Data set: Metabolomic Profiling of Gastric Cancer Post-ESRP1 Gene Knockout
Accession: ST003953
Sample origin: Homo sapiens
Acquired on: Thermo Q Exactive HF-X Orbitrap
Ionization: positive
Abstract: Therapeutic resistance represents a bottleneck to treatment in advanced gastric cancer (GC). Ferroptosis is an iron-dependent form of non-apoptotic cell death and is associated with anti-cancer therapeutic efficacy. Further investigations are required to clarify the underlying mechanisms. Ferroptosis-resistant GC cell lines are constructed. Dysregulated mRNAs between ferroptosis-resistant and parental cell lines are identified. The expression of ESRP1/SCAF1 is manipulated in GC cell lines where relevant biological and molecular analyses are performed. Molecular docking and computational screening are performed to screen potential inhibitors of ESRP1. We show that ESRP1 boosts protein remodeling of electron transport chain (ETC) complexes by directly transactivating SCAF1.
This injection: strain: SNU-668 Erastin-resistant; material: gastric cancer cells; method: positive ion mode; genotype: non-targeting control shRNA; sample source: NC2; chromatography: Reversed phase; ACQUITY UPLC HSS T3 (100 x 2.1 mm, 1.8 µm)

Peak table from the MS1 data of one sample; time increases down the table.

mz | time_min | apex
83.086 | 7.49 | 5.9e6
82.066 | 7.49 | 1.5e7
303.165 | 7.49 | 3.3e6
282.193 | 7.49 | 1.4e6
266.203 | 7.50 | 5.7e6
378.248 | 7.50 | 2.0e6
214.167 | 7.51 | 8.8e6
621.497 | 7.51 | 5.5e6
365.228 | 7.51 | 3.6e6
266.705 | 7.51 | 3.4e6
85.102 | 7.51 | 2.8e6
456.308 | 7.51 | 2.0e6
619.480 | 7.51 | 1.8e6
410.310 | 7.52 | 5.9e6
427.301 | 7.52 | 5.0e6
399.261 | 7.52 | 4.6e6
415.292 | 7.52 | 2.8e6
392.281 | 7.52 | 1.9e6
203.170 | 7.52 | 1.9e6
271.977 | 7.52 | 1.2e7
408.270 | 7.52 | 8.9e6
186.036 | 7.52 | 8.6e6
367.244 | 7.52 | 7.1e6
310.038 | 7.52 | 5.5e6
145.009 | 7.52 | 3.4e6
379.235 | 7.52 | 3.2e6
446.173 | 7.52 | 3.2e6
158.022 | 7.52 | 3.0e6
401.259 | 7.52 | 2.3e6
207.670 | 7.52 | 2.3e6
184.082 | 7.52 | 2.1e6
384.773 | 7.52 | 2.1e6
282.006 | 7.52 | 2.0e6
417.925 | 7.52 | 1.9e6
402.278 | 7.53 | 1.2e7
202.659 | 7.53 | 5.7e6
324.046 | 7.53 | 4.5e6
441.308 | 7.53 | 4.4e6
211.049 | 7.53 | 3.1e6
341.036 | 7.53 | 2.9e6
350.253 | 7.54 | 1.2e7
391.280 | 7.54 | 6.3e6
300.009 | 7.54 | 4.2e6
223.939 | 7.54 | 4.0e6
444.176 | 7.54 | 3.8e6
206.087 | 7.54 | 3.7e6
383.900 | 7.54 | 3.2e6
245.123 | 7.54 | 2.7e6
460.339 | 7.54 | 2.3e6
151.071 | 7.54 | 1.9e6
340.224 | 7.55 | 1.4e7
261.948 | 7.55 | 1.1e7
219.074 | 7.55 | 1.0e7
144.004 | 7.55 | 9.6e6
101.977 | 7.55 | 9.2e6
293.005 | 7.55 | 8.9e6
194.156 | 7.55 | 8.9e6
247.113 | 7.55 | 7.9e6
186.027 | 7.55 | 7.7e6
340.206 | 7.55 | 7.0e6
200.043 | 7.55 | 6.7e6
224.089 | 7.55 | 6.6e6
269.980 | 7.55 | 6.3e6
192.646 | 7.55 | 5.9e6
126.999 | 7.55 | 5.4e6
277.952 | 7.55 | 5.2e6
333.048 | 7.55 | 4.4e6
235.930 | 7.55 | 4.3e6
216.063 | 7.55 | 4.2e6
252.939 | 7.55 | 4.0e6
151.041 | 7.55 | 3.6e6
342.874 | 7.55 | 3.2e6
324.002 | 7.55 | 3.1e6
307.012 | 7.55 | 2.9e6
372.937 | 7.55 | 2.8e6
446.984 | 7.55 | 2.7e6
396.261 | 7.55 | 2.7e6
259.951 | 7.55 | 2.7e6
301.011 | 7.55 | 2.5e6
496.202 | 7.55 | 2.5e6
378.939 | 7.55 | 2.3e6
339.945 | 7.55 | 2.1e6
495.352 | 7.55 | 1.9e6
417.968 | 7.56 | 1.4e7
205.058 | 7.56 | 1.2e7
438.996 | 7.56 | 1.2e7
145.001 | 7.56 | 1.2e7
398.937 | 7.56 | 9.6e6
181.065 | 7.56 | 8.2e6
205.067 | 7.56 | 6.5e6
423.960 | 7.56 | 6.3e6
284.973 | 7.56 | 5.5e6
404.929 | 7.56 | 5.0e6
221.942 | 7.56 | 4.5e6
144.007 | 7.56 | 4.4e6
283.996 | 7.56 | 4.4e6
273.967 | 7.56 | 4.3e6
361.906 | 7.56 | 3.7e6
276.985 | 7.56 | 3.7e6
202.040 | 7.56 | 3.7e6
271.970 | 7.56 | 3.5e6
281.999 | 7.56 | 3.4e6
350.906 | 7.56 | 3.2e6
322.005 | 7.56 | 3.1e6
300.977 | 7.56 | 3.1e6
312.035 | 7.56 | 3.0e6
279.950 | 7.56 | 2.9e6
360.909 | 7.56 | 2.7e6
275.964 | 7.56 | 2.7e6
375.921 | 7.56 | 2.6e6
345.274 | 7.56 | 2.4e6
218.061 | 7.56 | 2.2e6
163.011 | 7.56 | 2.0e6
234.929 | 7.56 | 1.5e7
104.061 | 7.56 | 1.1e7
401.284 | 7.56 | 7.7e6
436.999 | 7.56 | 7.1e6
272.990 | 7.56 | 6.3e6
221.071 | 7.56 | 5.4e6
275.955 | 7.56 | 5.3e6
359.908 | 7.56 | 5.3e6
226.991 | 7.56 | 5.0e6
185.030 | 7.56 | 4.9e6
348.238 | 7.56 | 4.7e6
340.877 | 7.56 | 4.3e6
399.938 | 7.56 | 4.2e6
302.007 | 7.56 | 4.1e6
176.032 | 7.56 | 4.1e6
207.926 | 7.56 | 2.8e6
264.965 | 7.56 | 2.8e6
396.950 | 7.56 | 2.5e6
400.265 | 7.56 | 2.4e6
239.125 | 7.57 | 1.2e7
274.987 | 7.57 | 7.9e6
246.022 | 7.57 | 7.4e6
377.919 | 7.57 | 6.2e6
197.079 | 7.57 | 6.0e6
254.961 | 7.57 | 5.6e6
241.123 | 7.57 | 5.2e6
335.045 | 7.57 | 5.2e6
250.949 | 7.57 | 5.1e6
83.539 | 7.57 | 4.9e6
224.959 | 7.57 | 4.7e6
199.076 | 7.57 | 4.2e6
218.079 | 7.57 | 4.0e6
265.942 | 7.57 | 4.0e6
442.991 | 7.57 | 3.9e6
438.000 | 7.57 | 3.8e6
238.105 | 7.57 | 3.2e6
357.911 | 7.57 | 3.0e6
136.001 | 7.57 | 2.3e6
205.928 | 7.58 | 8.4e6
164.032 | 7.58 | 7.7e6
203.931 | 7.58 | 7.4e6
418.969 | 7.58 | 7.2e6
119.988 | 7.58 | 6.9e6
204.064 | 7.58 | 6.9e6
163.035 | 7.58 | 6.2e6
249.953 | 7.58 | 5.7e6
222.962 | 7.58 | 5.3e6
429.994 | 7.58 | 3.7e6
248.020 | 7.58 | 3.5e6
228.989 | 7.58 | 3.3e6
305.015 | 7.58 | 3.2e6
100.981 | 7.58 | 2.9e6
400.002 | 7.58 | 2.8e6
118.991 | 7.58 | 2.7e6
199.048 | 7.58 | 2.6e6
388.968 | 7.58 | 2.5e6
172.133 | 7.59 | 5.6e6
401.999 | 7.59 | 4.0e6
137.021 | 7.59 | 3.4e6
181.107 | 7.59 | 3.0e6
341.942 | 7.59 | 3.0e6
242.970 | 7.59 | 2.2e6
82.539 | 7.59 | 1.1e7
204.126 | 7.59 | 1.0e7
94.042 | 7.59 | 8.0e6
113.076 | 7.59 | 7.9e6
369.937 | 7.59 | 6.6e6
223.094 | 7.59 | 4.7e6
367.940 | 7.59 | 4.3e6
244.175 | 7.59 | 3.8e6
141.059 | 7.59 | 3.7e6
348.908 | 7.59 | 2.9e6
370.939 | 7.59 | 2.8e6
222.098 | 7.59 | 2.6e6
319.908 | 7.59 | 2.4e6
231.970 | 7.60 | 1.2e7
213.960 | 7.60 | 1.1e7
301.036 | 7.60 | 9.1e6
225.144 | 7.60 | 6.5e6
351.971 | 7.60 | 6.2e6
84.038 | 7.60 | 5.9e6
179.113 | 7.60 | 5.9e6
234.988 | 7.60 | 4.5e6
172.934 | 7.60 | 4.4e6
232.971 | 7.60 | 3.9e6
377.968 | 7.60 | 3.2e6
142.053 | 7.61 | 1.3e7
92.053 | 7.61 | 1.1e7
97.001 | 7.61 | 7.6e6
232.991 | 7.61 | 6.8e6
233.968 | 7.61 | 6.2e6
297.042 | 7.61 | 5.8e6
176.089 | 7.61 | 5.4e6
251.001 | 7.61 | 5.4e6
349.973 | 7.61 | 5.3e6
405.894 | 7.61 | 5.0e6
162.079 | 7.61 | 5.0e6
249.154 | 7.61 | 4.7e6
165.051 | 7.61 | 4.2e6
89.545 | 7.61 | 3.6e6
198.061 | 7.61 | 3.5e6
123.065 | 7.61 | 3.0e6
139.031 | 7.61 | 2.9e6
123.015 | 7.61 | 2.8e6
222.573 | 7.61 | 2.6e6
258.049 | 7.61 | 2.2e6
80.174 | 7.61 | 1.8e6
299.945 | 7.62 | 1.3e7
301.942 | 7.62 | 9.7e6
181.082 | 7.62 | 9.6e6
413.925 | 7.62 | 9.0e6
221.159 | 7.62 | 8.5e6
207.107 | 7.62 | 8.0e6
179.054 | 7.62 | 7.4e6
217.116 | 7.62 | 7.4e6
92.043 | 7.62 | 6.8e6
282.005 | 7.62 | 6.6e6
432.956 | 7.62 | 6.0e6
158.066 | 7.62 | 5.7e6
92.541 | 7.62 | 5.4e6
200.062 | 7.62 | 5.4e6
403.896 | 7.62 | 5.4e6
320.973 | 7.62 | 5.1e6
398.026 | 7.62 | 5.0e6
184.960 | 7.62 | 4.3e6
370.031 | 7.62 | 3.1e6
458.884 | 7.62 | 2.7e6
327.940 | 7.62 | 2.2e6
156.038 | 7.62 | 2.2e6
91.045 | 7.62 | 1.4e7
102.553 | 7.62 | 1.4e7
71.030 | 7.62 | 1.2e7
143.075 | 7.62 | 1.1e7
104.062 | 7.62 | 1.0e7
415.922 | 7.62 | 9.6e6
288.040 | 7.62 | 9.2e6
187.081 | 7.62 | 8.8e6
237.020 | 7.62 | 8.5e6
104.049 | 7.62 | 7.5e6
114.558 | 7.62 | 7.2e6
152.032 | 7.62 | 5.7e6
318.976 | 7.62 | 5.5e6
194.059 | 7.62 | 5.2e6
268.947 | 7.62 | 5.1e6
184.082 | 7.62 | 5.0e6
414.926 | 7.62 | 4.8e6
435.234 | 7.62 | 4.0e6
95.543 | 7.62 | 3.9e6
382.928 | 7.62 | 3.9e6
395.959 | 7.62 | 3.8e6
177.097 | 7.62 | 3.7e6
183.964 | 7.62 | 3.6e6
387.997 | 7.62 | 2.9e6
73.520 | 7.62 | 2.9e6
124.037 | 7.62 | 2.8e6
282.030 | 7.62 | 2.7e6
124.074 | 7.62 | 2.7e6
301.010 | 7.62 | 2.7e6
392.282 | 7.62 | 2.3e6
137.038 | 7.62 | 2.3e6
229.058 | 7.62 | 2.0e6
423.954 | 7.63 | 1.3e7
256.051 | 7.63 | 9.9e6
154.036 | 7.63 | 9.7e6
218.983 | 7.63 | 8.8e6
425.951 | 7.63 | 8.4e6
140.526 | 7.63 | 8.4e6
424.955 | 7.63 | 8.0e6
160.551 | 7.63 | 8.0e6
101.045 | 7.63 | 7.7e6
434.953 | 7.63 | 7.7e6
149.043 | 7.63 | 6.7e6
200.973 | 7.63 | 6.4e6
157.071 | 7.63 | 6.0e6
219.144 | 7.63 | 5.6e6
228.056 | 7.63 | 5.4e6
240.953 | 7.63 | 4.2e6
112.566 | 7.63 | 4.0e6
443.986 | 7.63 | 3.7e6
337.969 | 7.63 | 3.5e6
433.957 | 7.63 | 3.3e6
303.940 | 7.63 | 3.0e6
331.002 | 7.63 | 3.0e6
524.290 | 7.63 | 3.0e6
245.994 | 7.63 | 2.9e6
105.061 | 7.63 | 2.7e6
203.149 | 7.63 | 2.6e6
131.521 | 7.63 | 2.5e6
407.891 | 7.63 | 2.3e6
72.028 | 7.63 | 2.1e6
182.962 | 7.64 | 1.4e7
190.098 | 7.64 | 1.2e7
99.029 | 7.64 | 1.0e7
173.067 | 7.64 | 9.2e6
97.001 | 7.64 | 8.5e6
329.005 | 7.64 | 7.9e6
203.129 | 7.64 | 7.1e6
117.040 | 7.64 | 6.4e6
182.102 | 7.64 | 6.0e6
131.037 | 7.64 | 5.9e6
159.056 | 7.64 | 5.6e6
269.010 | 7.64 | 5.5e6
209.025 | 7.64 | 5.3e6
181.031 | 7.64 | 5.2e6
125.530 | 7.64 | 4.4e6
275.082 | 7.64 | 3.8e6
377.193 | 7.64 | 3.7e6
258.919 | 7.64 | 3.6e6
385.930 | 7.64 | 2.9e6
270.945 | 7.64 | 2.9e6
477.302 | 7.64 | 2.8e6
505.260 | 7.64 | 2.3e6
134.042 | 7.64 | 2.3e6
317.955 | 7.64 | 2.1e6
387.928 | 7.64 | 2.0e6
145.072 | 7.64 | 1.9e6
80.096 | 7.64 | 1.6e6
151.028 | 7.65 | 7.7e6
442.985 | 7.65 | 7.3e6
130.522 | 7.65 | 7.3e6
119.055 | 7.65 | 6.5e6
300.946 | 7.65 | 5.8e6
75.033 | 7.65 | 5.4e6
360.002 | 7.65 | 4.1e6
330.006 | 7.65 | 4.0e6
158.059 | 7.65 | 3.9e6
362.000 | 7.65 | 3.9e6
186.061 | 7.65 | 3.5e6
73.028 | 7.65 | 3.4e6
200.082 | 7.65 | 2.9e6
161.549 | 7.65 | 2.7e6
269.948 | 7.65 | 2.5e6
214.004 | 7.65 | 2.3e6
116.525 | 7.65 | 2.2e6
103.552 | 7.66 | 4.4e6
115.012 | 7.66 | 4.4e6
148.051 | 7.66 | 3.6e6
149.543 | 7.66 | 3.1e6
220.981 | 7.66 | 3.1e6
256.990 | 7.66 | 2.8e6
175.069 | 7.66 | 2.7e6
113.107 | 7.66 | 2.5e6
239.018 | 7.66 | 2.3e6
245.135 | 7.66 | 2.0e6
174.957 | 7.66 | 5.3e6
300.023 | 7.66 | 4.2e6
173.141 | 7.66 | 2.8e6
252.999 | 7.66 | 2.7e6
415.211 | 7.66 | 2.5e6
320.067 | 7.66 | 2.4e6
111.020 | 7.67 | 1.4e7
184.985 | 7.67 | 9.6e6
112.018 | 7.67 | 8.4e6
111.039 | 7.67 | 5.2e6
194.653 | 7.67 | 4.8e6
145.017 | 7.67 | 4.3e6
170.026 | 7.67 | 4.1e6
239.966 | 7.67 | 3.6e6
140.996 | 7.67 | 3.3e6
170.108 | 7.67 | 3.2e6
176.952 | 7.67 | 3.1e6
270.964 | 7.67 | 2.9e6
203.170 | 7.67 | 2.6e6
70.013 | 7.67 | 2.5e6
117.022 | 7.67 | 2.3e6
73.521 | 7.67 | 2.0e6
123.066 | 7.67 | 2.0e6
278.019 | 7.67 | 1.9e6
154.005 | 7.67 | 1.4e6
81.521 | 7.68 | 8.6e6
99.512 | 7.68 | 5.1e6
151.070 | 7.68 | 4.0e6
280.993 | 7.68 | 2.3e6
271.976 | 7.68 | 2.1e6
186.043 | 7.69 | 1.3e7
280.263 | 7.69 | 7.2e6
97.992 | 7.69 | 6.0e6
186.981 | 7.69 | 4.3e6
248.952 | 7.69 | 3.9e6
99.531 | 7.69 | 3.7e6
201.160 | 7.69 | 3.1e6
147.516 | 7.69 | 2.6e6
112.068 | 7.69 | 2.4e6
112.979 | 7.69 | 2.1e6
397.279 | 7.69 | 1.6e6
284.294 | 7.69 | 1.3e6
74.034 | 7.69 | 1.3e7
